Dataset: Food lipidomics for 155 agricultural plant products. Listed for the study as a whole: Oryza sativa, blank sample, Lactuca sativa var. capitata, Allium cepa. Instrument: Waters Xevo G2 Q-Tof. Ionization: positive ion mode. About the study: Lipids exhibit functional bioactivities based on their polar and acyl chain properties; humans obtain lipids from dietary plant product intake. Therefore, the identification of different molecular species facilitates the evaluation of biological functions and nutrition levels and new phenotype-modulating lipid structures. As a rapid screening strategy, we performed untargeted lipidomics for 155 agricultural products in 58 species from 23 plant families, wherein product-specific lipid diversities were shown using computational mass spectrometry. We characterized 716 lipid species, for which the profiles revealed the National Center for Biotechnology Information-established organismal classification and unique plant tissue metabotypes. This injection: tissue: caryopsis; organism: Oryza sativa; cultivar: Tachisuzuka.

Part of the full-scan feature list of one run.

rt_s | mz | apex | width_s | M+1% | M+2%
736 | 902.8238 | 6.2e2 | 1 | - | -
736 | 338.3348 | 8.9e2 | 1 | - | -
736 | 874.7576 | 6.4e2 | 2 | - | -
736 | 213.1130 | 6.1e2 | 4 | - | -
736 | 183.1011 | 9.1e2 | 11 | - | -
736 | 195.1237 | 6.3e2 | 2 | - | -
736 | 384.3411 | 6.3e2 | 2 | - | -
737 | 171.1006 | 6.7e2 | 6 | - | -
737 | 229.1454 | 8.8e2 | 3 | - | -
737 | 309.2261 | 7.6e2 | 2 | 32 | -
738 | 405.2640 | 7.2e2 | 2 | - | -
738 | 157.0874 | 6.1e2 | 3 | - | -
738 | 150.0282 | 7.2e2 | 1 | - | -
738 | 229.1484 | 6.6e2 | 2 | - | -
739 | 199.1826 | 7.8e2 | 2 | - | -
739 | 1069.9760 | 7.0e2 | 3 | - | -
739 | 338.3442 | 6.3e2 | 2 | - | -
739 | 444.3981 | 8.0e2 | 4 | - | -
739 | 235.1548 | 7.9e2 | 2 | - | -
739 | 171.1534 | 7.8e2 | 3 | - | -
739 | 441.2987 | 6.7e2 | 3 | - | -
739 | 1069.9889 | 6.4e2 | 6 | - | -
740 | 129.1034 | 1.6e3 | 28 | - | -
740 | 211.1301 | 9.4e2 | 2 | - | -
740 | 195.1283 | 8.0e2 | 3 | - | -
740 | 318.2163 | 6.5e2 | 2 | - | -
740 | 166.9615 | 6.1e2 | 2 | - | -
740 | 227.1284 | 1.0e3 | 11 | - | -
740 | 183.1047 | 6.6e2 | 4 | - | -
741 | 207.1640 | 1.1e3 | 2 | - | -
741 | 237.1434 | 8.1e2 | 2 | - | -
741 | 328.2693 | 6.8e2 | 2 | - | -
741 | 444.4054 | 8.9e2 | 3 | - | -
741 | 211.1346 | 7.8e2 | 7 | - | -
741 | 271.1553 | 6.5e2 | 2 | - | -
741 | 139.0454 | 8.6e2 | 1 | - | -
741 | 171.1036 | 8.6e2 | 3 | - | -
741 | 163.1356 | 6.6e2 | 1 | - | -
742 | 1068.9875 | 1.0e3 | 6 | 58 | -
742 | 195.1187 | 7.9e2 | 3 | - | -
742 | 157.0871 | 1.0e3 | 1 | - | -
742 | 156.1150 | 6.3e2 | 2 | - | -
742 | 193.1441 | 1.1e3 | 4 | - | -
742 | 269.2439 | 1.0e3 | 1 | - | -
742 | 116.1077 | 6.1e2 | 3 | - | -
742 | 102.0909 | 6.9e2 | 2 | - | -
743 | 155.1081 | 7.7e2 | 6 | - | -
743 | 237.1708 | 7.6e2 | 2 | - | -
743 | 420.3204 | 1.6e3 | 19 | - | -
744 | 427.3775 | 1.9e3 | 18 | - | -
744 | 190.9590 | 1.4e3 | 27 | - | -
744 | 444.3992 | 6.2e2 | 4 | - | -
744 | 188.9537 | 8.0e2 | 2 | - | -
745 | 195.1229 | 1.0e3 | 3 | - | -
745 | 328.2675 | 6.1e2 | 3 | - | -
745 | 193.1415 | 1.1e3 | 4 | - | -
746 | 171.1496 | 1.5e3 | 5 | - | -
746 | 399.3465 | 1.5e3 | 5 | - | -
746 | 413.2649 | 8.9e2 | 12 | - | -
746 | 293.1787 | 6.1e2 | 2 | - | -
746 | 199.1731 | 6.0e2 | 2 | - | -
747 | 279.1681 | 1.4e3 | 2 | - | -
747 | 229.1995 | 6.5e2 | 4 | - | -
747 | 163.1349 | 6.2e2 | 1 | - | -
747 | 167.0373 | 6.8e2 | 3 | - | -
747 | 103.1135 | 1.6e3 | 4 | - | -
747 | 444.4072 | 1.2e3 | 7 | - | -
748 | 371.3199 | 9.3e2 | 2 | 24 | -
748 | 207.1602 | 6.2e2 | 7 | - | -
748 | 173.0837 | 6.0e2 | 1 | - | -
748 | 183.1035 | 1.2e3 | 7 | - | -
749 | 139.0497 | 1.0e3 | 1 | - | -
749 | 198.1572 | 6.7e2 | 2 | - | -
749 | 171.1512 | 9.5e2 | 2 | - | -
749 | 874.7847 | 9.0e2 | 2 | - | -
749 | 114.0922 | 8.7e2 | 3 | - | -
750 | 117.0935 | 6.4e2 | 3 | - | -
750 | 199.1741 | 6.3e2 | 2 | - | -
750 | 193.1454 | 1.2e3 | 12 | - | -
750 | 167.1075 | 6.9e2 | 7 | - | -
751 | 171.1480 | 9.9e2 | 1 | - | -
751 | 237.1475 | 6.9e2 | 1 | - | -
751 | 309.2271 | 6.9e2 | 2 | - | -
751 | 188.9602 | 1.8e3 | 12 | - | -
751 | 102.0938 | 7.4e2 | 9 | - | -
751 | 123.9337 | 8.4e2 | 2 | - | -
751 | 139.0473 | 6.8e2 | 2 | - | -
752 | 237.1667 | 7.3e2 | 2 | - | -
752 | 171.1346 | 6.0e2 | 4 | - | -
752 | 371.3126 | 9.6e2 | 5 | - | -
752 | 179.1104 | 8.1e2 | 2 | - | -
752 | 171.1054 | 6.7e2 | 1 | - | -
753 | 151.0989 | 1.1e3 | 18 | - | -
753 | 420.3081 | 8.7e2 | 3 | - | -
753 | 428.3896 | 7.2e2 | 2 | - | -
753 | 229.1405 | 7.0e2 | 1 | - | -
753 | 183.1057 | 6.8e2 | 2 | - | -
753 | 207.1596 | 9.2e2 | 2 | - | -
753 | 244.1558 | 6.6e2 | 2 | - | -
753 | 117.0912 | 6.4e2 | 2 | - | -
754 | 413.2705 | 9.6e2 | 4 | - | -
754 | 183.1020 | 9.6e2 | 4 | - | -
754 | 209.1138 | 6.9e2 | 2 | - | -
754 | 279.1629 | 1.7e3 | 3 | - | -
754 | 399.3475 | 1.3e3 | 9 | - | -
754 | 449.3437 | 7.4e2 | 4 | - | -
754 | 185.1158 | 6.6e2 | 4 | - | -
755 | 393.2922 | 6.2e2 | 3 | - | -
755 | 338.3394 | 6.3e2 | 3 | - | -
755 | 101.0616 | 6.1e2 | 2 | - | -
755 | 163.1339 | 7.3e2 | 3 | - | -
756 | 114.0973 | 8.0e2 | 2 | - | -
756 | 477.3639 | 7.4e2 | 1 | - | -
756 | 187.1335 | 6.9e2 | 3 | - | -
756 | 449.3412 | 8.9e2 | 7 | - | -
756 | 309.2318 | 6.1e2 | 4 | - | -
756 | 205.0874 | 7.2e2 | 10 | - | -
756 | 195.1397 | 6.9e2 | 2 | - | -
757 | 227.1294 | 1.2e3 | 13 | - | -
757 | 211.1356 | 9.5e2 | 8 | - | -
757 | 193.1419 | 8.2e2 | 2 | - | -
757 | 130.1607 | 6.4e2 | 3 | - | -
757 | 123.0838 | 8.4e2 | 4 | - | -
757 | 1018.9495 | 6.3e2 | 4 | - | -
757 | 125.9307 | 6.0e2 | 1 | - | -
758 | 139.0476 | 8.7e2 | 3 | - | -
758 | 157.1275 | 6.6e2 | 1 | - | -
758 | 444.4066 | 5.9e2 | 3 | - | -
758 | 171.1484 | 9.6e2 | 3 | - | -
758 | 171.1040 | 6.4e2 | 12 | - | -
758 | 225.1059 | 6.1e2 | 2 | - | -
759 | 117.0888 | 6.6e2 | 2 | - | -
759 | 195.1204 | 6.0e2 | 3 | - | -
759 | 183.1055 | 1.0e3 | 4 | - | -
759 | 193.1499 | 8.6e2 | 2 | - | -
759 | 213.1103 | 7.1e2 | 3 | - | -
759 | 188.9577 | 1.4e3 | 5 | - | -
760 | 195.1269 | 8.8e2 | 1 | - | -
760 | 115.0785 | 6.7e2 | 2 | - | -
760 | 450.3255 | 6.3e2 | 3 | - | -
761 | 420.3219 | 1.1e3 | 6 | - | -
761 | 245.1365 | 6.3e2 | 2 | - | -
761 | 251.1927 | 1.0e3 | 2 | - | -
762 | 444.3830 | 1.1e3 | 3 | - | -
762 | 227.1332 | 1.0e3 | 2 | - | -
762 | 399.3411 | 9.0e2 | 3 | - | -
762 | 188.9612 | 1.2e3 | 4 | - | -
762 | 427.3783 | 9.4e2 | 5 | 39 | -
762 | 155.1070 | 8.5e2 | 2 | - | -
762 | 139.0758 | 6.7e2 | 2 | - | -
762 | 1044.9806 | 6.2e2 | 1 | - | -
762 | 393.2859 | 9.4e2 | 2 | - | -
763 | 251.1857 | 1.6e3 | 6 | - | -
763 | 123.0823 | 6.2e2 | 6 | - | -
763 | 153.0933 | 6.1e2 | 6 | - | -
763 | 449.3308 | 6.8e2 | 2 | - | -
763 | 151.0935 | 6.9e2 | 1 | - | -
764 | 188.9583 | 1.4e3 | 2 | - | -
764 | 171.1393 | 1.0e3 | 3 | - | -
764 | 227.1287 | 1.3e3 | 2 | - | -
764 | 171.1522 | 1.2e3 | 5 | - | -
764 | 413.2615 | 7.7e2 | 4 | - | -
764 | 293.1805 | 7.1e2 | 3 | - | -
765 | 187.0986 | 6.9e2 | 3 | - | -
765 | 139.0482 | 6.9e2 | 2 | - | -
765 | 215.1286 | 5.9e2 | 1 | - | -
765 | 211.1310 | 1.0e3 | 3 | - | -
765 | 441.2958 | 9.0e2 | 1 | - | -
765 | 171.1009 | 6.2e2 | 3 | - | -
765 | 260.1531 | 8.3e2 | 3 | - | -
765 | 185.1163 | 6.7e2 | 3 | - | -
765 | 239.1316 | 5.9e2 | 1 | - | -
766 | 171.1333 | 7.4e2 | 1 | - | -
766 | 251.1319 | 7.0e2 | 2 | - | -
766 | 288.1796 | 8.4e2 | 6 | - | -
766 | 129.1037 | 1.5e3 | 4 | - | -
766 | 197.1186 | 8.8e2 | 4 | - | -
766 | 127.0788 | 7.7e2 | 1 | - | -
767 | 190.9636 | 9.6e2 | 3 | - | -
767 | 195.1234 | 8.9e2 | 6 | - | -
767 | 229.1449 | 8.2e2 | 3 | - | -
767 | 167.1100 | 6.6e2 | 3 | - | -
767 | 201.1145 | 7.2e2 | 9 | - | -
768 | 169.0878 | 1.5e3 | 6 | - | -
768 | 392.2847 | 1.2e3 | 3 | - | -
768 | 193.1443 | 9.2e2 | 5 | - | -
768 | 115.0907 | 7.9e2 | 2 | - | -
768 | 237.1612 | 7.9e2 | 2 | - | -
768 | 413.2669 | 6.8e2 | 6 | - | -
768 | 241.1451 | 6.6e2 | 2 | - | -
768 | 211.1000 | 6.9e2 | 7 | - | -
768 | 139.0778 | 6.7e2 | 1 | - | -
768 | 199.0950 | 6.9e2 | 2 | - | -
769 | 102.0935 | 6.3e2 | 4 | - | -
769 | 139.0481 | 6.1e2 | 2 | - | -
769 | 271.1549 | 6.7e2 | 2 | - | -
770 | 419.3114 | 8.8e2 | 2 | - | -
770 | 251.1843 | 1.4e3 | 8 | 15 | 34
770 | 103.1124 | 8.2e2 | 4 | - | -
770 | 246.1674 | 8.0e2 | 3 | - | -
